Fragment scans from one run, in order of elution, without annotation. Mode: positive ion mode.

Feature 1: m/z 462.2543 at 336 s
strong (>30%): 419.2127 462.2539
medium (5-30%): 85.0298 177.1287 233.2193 291.0201 291.3052 299.2541 300.2619 387.2109 402.2227 411.4875 415.1303 416.5033 419.1392 420.2097 421.2200 421.4041 437.7350 445.2715 459.6647 460.2493

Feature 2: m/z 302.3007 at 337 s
strong (>30%): 282.2742 283.2815 284.2933 302.3022
medium (5-30%): 81.0630 83.0742 96.0788 107.0796 137.1309 210.1188 228.1289 240.2748 244.1994 252.2653 254.2807 255.2901 266.2542 275.8870 281.0647 282.2420 285.3008 300.2744

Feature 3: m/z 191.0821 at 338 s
strong (>30%): 191.0813
medium (5-30%): 119.0464 165.0697 166.0685 167.1469 187.0048

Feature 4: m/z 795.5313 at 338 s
strong (>30%): 795.5304
weak (<5%): 125.0297 142.9332 282.9141 300.2663 312.2778 317.1891 317.9494 329.1848 342.1479 355.2656 375.7229 403.0573 441.1850 617.2808 699.3214 708.2816 720.5451 736.5197 755.6505 761.5103 792.9873

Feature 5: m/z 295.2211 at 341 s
strong (>30%): 295.2214
medium (5-30%): 81.0667 83.0824 85.0276 115.1035 123.1052 136.1229 149.1316 171.1377 173.1171 195.1158 202.0996 219.2068 250.9363 253.1635 255.2308 270.9465 275.1179 279.2234 285.0087 293.2045 293.2939

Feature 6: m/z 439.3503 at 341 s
strong (>30%): 299.2546
medium (5-30%): 216.0598 268.2601 300.2560 379.2181 422.2622 423.2639 439.3485
weak (<5%): 83.0846 98.9839 117.0697 123.1131 142.0255 147.1145 155.0115 163.1481 189.1574 207.0981 380.2183 411.4840 422.3424

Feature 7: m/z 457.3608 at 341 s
strong (>30%): 439.3524 457.3620
medium (5-30%): 95.0828 109.0993 111.0776 135.1152 149.1306 161.1296 163.1456 177.1618 189.1623 193.1567 195.1719 203.1766 207.1711 219.1674 233.1863 245.1865 263.1980 421.3429 422.3417 440.3556

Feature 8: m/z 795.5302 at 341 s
strong (>30%): 795.5294
weak (<5%): 131.0024 141.9771 176.1333 197.0124 199.1080 206.0859 263.8832 288.9021 319.2176 322.9161 323.2549 338.1145 418.4308 441.2617 463.1448 469.5727 479.0758 499.2748 522.2178 706.0239 791.5717

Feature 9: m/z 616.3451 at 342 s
strong (>30%): 188.0911 313.2711 532.2958 580.3149 616.3361
medium (5-30%): 140.0641 152.0671 206.1062 230.9537 247.9124 265.9428 267.9346 274.9339 286.0468 294.0655 311.9348 314.2668 477.9870 533.3057 577.3330 598.3272 599.3277

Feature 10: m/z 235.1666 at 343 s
strong (>30%): 235.1665
medium (5-30%): 179.1058 217.1247 219.2091
weak (<5%): 125.0314 135.1122 147.0665 157.1631 219.1054 228.0957

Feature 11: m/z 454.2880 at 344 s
strong (>30%): 313.2712
medium (5-30%): 314.2683 439.3505 454.2851
weak (<5%): 95.0878 107.0847 121.1004 181.1716 188.1202 193.1552 216.0605 421.3453

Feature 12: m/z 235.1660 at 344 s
strong (>30%): 235.1634
medium (5-30%): 123.9888 158.0230 179.1037 193.0805 194.9415 211.9863 212.1181 213.0074 216.0256 220.1382
weak (<5%): 206.9742

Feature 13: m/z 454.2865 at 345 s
strong (>30%): 313.2708
medium (5-30%): 161.1300 282.2793 314.2718 454.2872
weak (<5%): 95.0845 216.0602 239.2301 313.2260 315.2783 409.3433

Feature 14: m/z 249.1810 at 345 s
strong (>30%): 249.1834
medium (5-30%): 84.8696 110.9728 133.0654 149.0109 174.0909 192.1001 193.1171 194.1053 197.9766 213.9499 222.1544 227.0870 239.2391 246.9896

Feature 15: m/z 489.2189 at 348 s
strong (>30%): 489.2228
medium (5-30%): 133.0988 137.0770 151.0511 152.0677 158.9981 163.1098 203.1796 285.1718 291.0096 313.2226 369.2090 383.0635 395.1435 405.2320 420.1646 442.9646 457.3336 464.9560 479.2256 487.2858 487.3292

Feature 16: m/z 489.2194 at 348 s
strong (>30%): 487.3109 489.2181
medium (5-30%): 133.0991 162.1077 163.1164 177.0033 209.1851 211.1058 225.0883 228.1504 240.1729 247.1258 257.1531 273.0848 300.1891 393.0106 407.1847 421.1662 429.1924 429.7247 455.5193 486.2763

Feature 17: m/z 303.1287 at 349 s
strong (>30%): 81.0690 284.2946
medium (5-30%): 85.1026 98.9714 116.9819 121.0938 122.1069 134.9952 158.9813 159.1122 161.0691 179.0820 192.0788 194.0379 207.1327 210.0973 241.0980 250.1055 254.0411 256.2897 285.3075 301.1366

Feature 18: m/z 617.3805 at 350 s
strong (>30%): 617.3780
medium (5-30%): 277.0860 525.3343
weak (<5%): 133.0894 184.0445 212.9104 229.9195 245.9324 246.9184 269.9302 288.9911 289.9370 291.9315 329.9520 331.9512 335.7746 351.9604 477.9802 532.2980 540.0020 581.3181 614.3763

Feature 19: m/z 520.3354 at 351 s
strong (>30%): 184.0712 520.3339
medium (5-30%): 104.1051 124.9963 416.2072 502.3175
weak (<5%): 86.0971 119.0808 121.1006 185.0036 185.0545 241.0118 247.0212 265.0805 316.0204 365.3209 379.9239 419.0803 442.0334 460.9940 480.2507 481.5857

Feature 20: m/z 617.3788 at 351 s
strong (>30%): 617.3806
medium (5-30%): 277.0833 525.3365 540.0002
weak (<5%): 184.0522 189.0900 212.9136 243.9316 245.9384 277.0470 289.9490 308.9967 314.2735 331.9475 353.9495 393.9650 413.9773 477.9815 516.1653 532.3082 558.0153 598.3211

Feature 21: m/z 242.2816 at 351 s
strong (>30%): 242.2814
medium (5-30%): 85.1012
weak (<5%): 80.9481 137.0546 137.0727 144.9924 178.9599 179.0488 230.1442 239.0932

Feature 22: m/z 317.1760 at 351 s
strong (>30%): 149.0581 184.0479
medium (5-30%): 83.0838 130.9998 147.0281 149.0111 150.0583 156.0363 165.0380 222.0255 268.3052 273.1485 280.1588 298.3074 307.6698 317.1749
weak (<5%): 103.0217 112.0168 131.0690 138.0250 205.0299 205.0617

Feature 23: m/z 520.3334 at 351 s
strong (>30%): 104.1054 184.0706 520.3324
medium (5-30%): 124.9969 171.0843 258.1216
weak (<5%): 105.1141 185.0847 206.9332 225.0396 273.1867 312.0790 350.1665 369.3090 386.1283 388.9990 420.1303 491.0310 517.3439 517.6106 518.2755 518.3628

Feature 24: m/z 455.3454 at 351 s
strong (>30%): 313.2706
medium (5-30%): 81.0691 216.0577 239.2311 282.2736 283.2817 314.2707 436.2753 455.3445
weak (<5%): 95.0845 121.0983 142.0214 142.0453 155.0100 159.1244 240.2325 261.1773 262.1783 313.2194 337.2088 393.2371 437.3410

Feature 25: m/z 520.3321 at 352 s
strong (>30%): 184.0705 520.3325
medium (5-30%): 86.0948 104.1059 124.9963 242.2808
weak (<5%): 84.0802 105.1069 185.0725 189.8254 258.1042 277.1841 396.2352 397.1921 417.2228 457.4350 458.0327 463.9820 478.5621 502.3254 511.8129

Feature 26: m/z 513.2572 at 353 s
strong (>30%): 391.2213 392.2259
medium (5-30%): 135.0796 142.0223 143.0839 145.0606 149.0916 162.1143 171.0876 173.1314 199.1079 241.1176 243.1388 243.2869 251.0926 255.1343 305.1899 349.2169 369.3506 373.2013 494.3037 513.2598

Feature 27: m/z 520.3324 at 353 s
strong (>30%): 184.0714 520.3309
medium (5-30%): 104.1065 185.0787
weak (<5%): 80.9458 86.0906 146.9846 157.0130 157.0925 210.0601 225.0390 279.9519 281.1634 307.0357 325.1830 337.2728 383.3180 396.1694 476.2327 490.0352 502.3256

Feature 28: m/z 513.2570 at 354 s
strong (>30%): 391.2223 392.2257
medium (5-30%): 123.0405 135.0816 142.0262 159.0804 241.1205 243.1336 369.3437 373.2102 393.2283 513.2543
weak (<5%): 107.0470 137.0906 149.0947 161.1307 171.0782 179.0875 185.0928 255.1283 279.1324 349.2086

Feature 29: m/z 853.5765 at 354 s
strong (>30%): 853.5735
medium (5-30%): 161.9995 162.1161 190.9401 220.0538 313.2696 337.0990 338.0946 346.9242 552.5348 571.6104 755.6627 796.0199
weak (<5%): 166.8652 332.8180 336.9771 381.0706 406.1315 737.8400 838.9769 845.5053 850.6411

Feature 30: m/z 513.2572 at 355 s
strong (>30%): 391.2223 513.2572
medium (5-30%): 135.0422 142.0250 171.0773 243.1348 349.2101 392.2179
weak (<5%): 107.0489 121.0973 123.0415 145.0967 149.0909 166.0762 194.1080 242.1240 255.1389 283.1808 291.1684 321.1871 327.2953 369.3472

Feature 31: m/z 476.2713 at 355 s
strong (>30%): 433.2257 476.2676
medium (5-30%): 120.9667 121.0978 144.0519 194.9997 205.1202 229.0945 267.9400 275.0582 276.9865 306.2764 313.2734 339.2820 353.2495 358.2276 410.8259 415.2169 434.2271 435.2346 437.7538 443.5151

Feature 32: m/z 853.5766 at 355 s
strong (>30%): 853.5771
weak (<5%): 127.1119 219.0167 228.1767 265.1005 310.2056 344.2052 494.6001 504.2123 514.1749 526.2888 529.9636 543.9146 563.0965 600.3233 612.3646 633.1282 738.9453 750.9619 754.8282 807.1502 808.8154

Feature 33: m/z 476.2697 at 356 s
strong (>30%): 433.2251 476.2654
medium (5-30%): 118.9181 120.9682 145.0052 146.9522 164.0071 182.0311 192.1833 194.9987 197.9594 257.2512 290.0681 313.2732 314.2777 319.2834 339.2869 415.2200 434.2339 434.6848 435.2382 473.2596

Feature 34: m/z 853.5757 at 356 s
strong (>30%): 853.5727
medium (5-30%): 476.2661 477.2715
weak (<5%): 89.0572 154.0924 159.1203 204.0879 237.7996 365.1162 416.0999 514.2861 530.1448 538.5117 551.6172 636.8629 645.7338 688.2119 691.9996 694.1061 699.9088 759.3108 850.6277

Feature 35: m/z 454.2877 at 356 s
strong (>30%): 313.2711 454.2864
medium (5-30%): 282.2761 314.2741 393.2362 436.2753 437.2809
weak (<5%): 216.0598

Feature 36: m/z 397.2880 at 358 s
strong (>30%): 397.2906
medium (5-30%): 85.0272 119.0836 136.9299 154.9404 172.9540 190.9625 199.0714 210.9654 261.1054 299.1505 337.1977 349.1761 355.2113 357.2277 393.1814 395.2569 395.2941
weak (<5%): 118.9218 159.1165 213.1090 239.8940

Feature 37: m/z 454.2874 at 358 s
strong (>30%): 313.2708 454.2889
medium (5-30%): 282.2787 314.2749 436.2736
weak (<5%): 155.0094 216.0617 283.2835 393.2346 437.2791

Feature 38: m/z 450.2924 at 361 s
strong (>30%): 313.2708
medium (5-30%): 109.1040 278.2831 282.2750 313.2324 436.2758 450.2904
weak (<5%): 133.1029 216.0588 311.2516 314.2810 358.1422 362.8173 393.2270 406.3146

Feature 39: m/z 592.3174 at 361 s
strong (>30%): 180.1006 301.1519 303.1676 343.1639
medium (5-30%): 124.0727 273.1595 283.1229 287.1334 299.1362 302.1523 304.1781 344.1638 464.2340 466.2260 590.2969 592.3229
weak (<5%): 180.0705 211.0859 271.1080 284.2340 493.6771 589.1846

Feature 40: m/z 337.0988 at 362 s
strong (>30%): 337.0990
weak (<5%): 85.0290 105.0692 109.0984 141.0865 143.0047 159.1145 162.0332 170.9968 175.1464 177.0175 177.0842 220.0214 229.1283 231.0081 302.1646 306.1897 314.0124 319.1796 327.1193 335.0036 335.3047

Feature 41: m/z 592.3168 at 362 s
strong (>30%): 180.1010 301.1535 303.1648
medium (5-30%): 243.1413 285.8280 299.1387 302.1546 304.1735 343.1617 466.2260
weak (<5%): 124.0790 181.1049 211.0523 260.1431 272.1169 273.1572 274.1584 284.1231 300.1415 344.1724 494.3370

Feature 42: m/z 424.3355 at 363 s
strong (>30%): 424.3385
medium (5-30%): 79.0531 85.0292 95.0818 101.1204 103.0362 144.1022 166.0888 175.1176 179.1755 215.0918 217.1957 246.0686 251.0808 252.2758 285.2450 288.9269 327.3061 337.2013 355.1733 355.2153 365.2294

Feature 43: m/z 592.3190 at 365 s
strong (>30%): 301.1537 303.1682
medium (5-30%): 180.1002 182.0984 299.1360 302.1553 343.1638 344.1566 466.2332 592.3136
weak (<5%): 133.0659 194.9996 227.1174 244.8909 248.9918 265.0164 273.1644 296.0285 313.2668 467.2222 531.1488 543.5872

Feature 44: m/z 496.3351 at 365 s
strong (>30%): 184.0711 496.3358
medium (5-30%): 104.1054 124.9975 185.0723 313.2691 478.3228
weak (<5%): 86.0962 124.9327 173.0196 435.0580 466.2127 473.2656 493.1511

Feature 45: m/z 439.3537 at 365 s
strong (>30%): 439.3527
medium (5-30%): 107.0855 121.0990 137.1146 147.1152 149.1300 151.1070 159.1190 175.1196 177.1583 215.1719 216.1928 232.1508 245.1870 273.2197 275.1526 299.2549 321.8089 381.3146 416.8503 421.2598 421.3438

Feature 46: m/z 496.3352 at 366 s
strong (>30%): 184.0728 496.3352
medium (5-30%): 104.1061
weak (<5%): 86.0953 124.9997 313.2664 339.2931 455.3465 456.3596 478.3214 479.3269

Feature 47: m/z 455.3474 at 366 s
strong (>30%): 313.2705
medium (5-30%): 95.0826 282.2777 283.2821 314.2738 436.2794 455.3535
weak (<5%): 189.1594 216.0561 393.2316 435.3220 437.2712 437.3305

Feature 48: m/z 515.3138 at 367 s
strong (>30%): 515.3163
medium (5-30%): 104.1057 140.0479 216.9236 313.2724 327.1880 351.0081 395.2719 459.2406 460.2444 479.3586 483.7170 513.7990
weak (<5%): 131.0060 172.1710 276.9879 350.2326 365.2709 446.2271 478.3263 483.9903 513.2907

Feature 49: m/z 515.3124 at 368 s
strong (>30%): 459.2416 515.3095
medium (5-30%): 104.1042 126.1053 142.9456 157.0685 173.1177 236.0954 284.0225 304.9514 313.2702 383.2877 407.2410 437.3394 438.3405 460.2505 473.1049 475.2193
weak (<5%): 83.0807 198.9741 227.0255 254.1405

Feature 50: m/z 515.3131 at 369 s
strong (>30%): 104.1073 459.2419 515.3090
medium (5-30%): 137.0967 146.9806 167.9932 171.1191 184.0681 257.2034 284.2143 309.0178 311.1526 313.2748 337.2703 339.1367 350.1140 352.1754 460.2502 473.3074 486.7912 509.8405 513.2772

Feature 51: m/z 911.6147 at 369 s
strong (>30%): 911.6156
medium (5-30%): 104.1047 199.0265 273.1751 300.1435 337.1018 338.1014 341.1983 356.0901 357.6591 364.0609 418.3769 454.2927 485.2514 557.6900 613.3680 660.0078 697.6160 733.0497 781.3001 837.6591 866.9882

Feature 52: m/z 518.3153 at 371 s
strong (>30%): 104.1058 518.3171
medium (5-30%): 105.1065 146.9804 184.0742 347.0653 459.2476 460.2495 509.1777 515.3112 515.8140
weak (<5%): 177.1463 182.9405 242.2596 242.2944 298.8213 300.9827 313.2682 357.2910 451.2233 515.0198 515.3514

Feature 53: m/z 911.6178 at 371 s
strong (>30%): 911.6150
medium (5-30%): 117.0875 140.8683 146.9871 314.1527 317.0138 395.2918 427.1180 428.7551 454.3034 456.2966 593.3025 615.1577 711.5897 760.9988 787.4433 790.5902 821.2381 850.6802 856.3256 905.5185 907.6890

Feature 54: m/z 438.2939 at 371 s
strong (>30%): 266.2821 438.2955
medium (5-30%): 111.0819 117.0515 121.0979 161.1300 163.1230 195.1721 213.0807 215.1773 266.3126 267.2749 267.2973 268.2564 284.2923 299.2556 337.0733 340.8870 364.2625 395.2457 420.2782 423.3544

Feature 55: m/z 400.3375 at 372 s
strong (>30%): 85.0278 400.3388
medium (5-30%): 137.9686 140.0656 144.1016 147.1031 160.0033 199.0726 207.1091 263.0866 283.0945 283.9001 323.2400 342.2681 343.2314 380.2589 398.3290
weak (<5%): 101.1150 149.0587 232.8943 237.7686 375.0175

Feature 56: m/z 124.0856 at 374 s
strong (>30%): 124.0857
medium (5-30%): 84.0415 108.0407 113.9615

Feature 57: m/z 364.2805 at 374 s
strong (>30%): 364.2784
medium (5-30%): 97.0647 107.9655 169.0715 177.0108 180.1038 184.1709 206.1594 246.9180 362.1926
weak (<5%): 149.0213 180.9212 202.8721 262.9664 288.0918 315.2498 338.2073 339.1843 360.9830

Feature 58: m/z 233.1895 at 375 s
strong (>30%): 233.1866
medium (5-30%): 85.0983 137.1344 149.0112 161.0945
weak (<5%): 95.0839 131.0029 146.1012 163.0727 168.9848 173.0477 198.1182 205.0726 211.2101 212.2122 215.0203 217.1476 218.1631 221.0347 227.0865

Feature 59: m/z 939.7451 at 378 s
strong (>30%): 339.2183 357.2291 639.4819 640.4860
medium (5-30%): 321.2077 340.2225 345.2352 358.2322 375.2390 641.4873
weak (<5%): 376.2408

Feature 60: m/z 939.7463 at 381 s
strong (>30%): 339.2189 357.2289 639.4822 640.4858
medium (5-30%): 321.2078 340.2228 345.2362 358.2322 375.2397 641.4838
weak (<5%): 376.2431

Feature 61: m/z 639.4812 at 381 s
strong (>30%): 339.2196 357.2303 375.2405 639.4828
medium (5-30%): 319.2223 321.2090 337.1000 340.2219 358.2328 376.2404
weak (<5%): 357.1307

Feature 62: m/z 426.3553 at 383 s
strong (>30%): 85.0276 426.3537
medium (5-30%): 85.0995 86.0323 89.0653 239.1465 254.1499 272.2067 327.6779 339.2170 340.2215 355.2099 357.2300 358.2409 373.2231 375.2461 424.3402 424.7923
weak (<5%): 125.0950 160.0651 288.9188 417.7366

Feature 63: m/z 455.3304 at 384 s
strong (>30%): 313.2718 455.3282
medium (5-30%): 314.2773 436.2803
weak (<5%): 115.0334 198.0583 229.1335 245.0748 262.0853 263.2350 282.2765 283.2802 315.2894 339.2198 357.2186 393.2396 397.1769 416.2296 434.2758 452.2415 452.3150 453.2728

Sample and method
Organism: Homo sapiens
Mass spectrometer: impact
Study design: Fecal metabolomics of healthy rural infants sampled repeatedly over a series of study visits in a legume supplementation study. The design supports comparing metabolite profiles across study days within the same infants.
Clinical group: healthy
Method: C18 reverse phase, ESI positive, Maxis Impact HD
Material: feces
Time: day 18
Extract: ethanol-water (9:1)
Study: Malawi Legume Study
Keywords: Stool, metabolomics
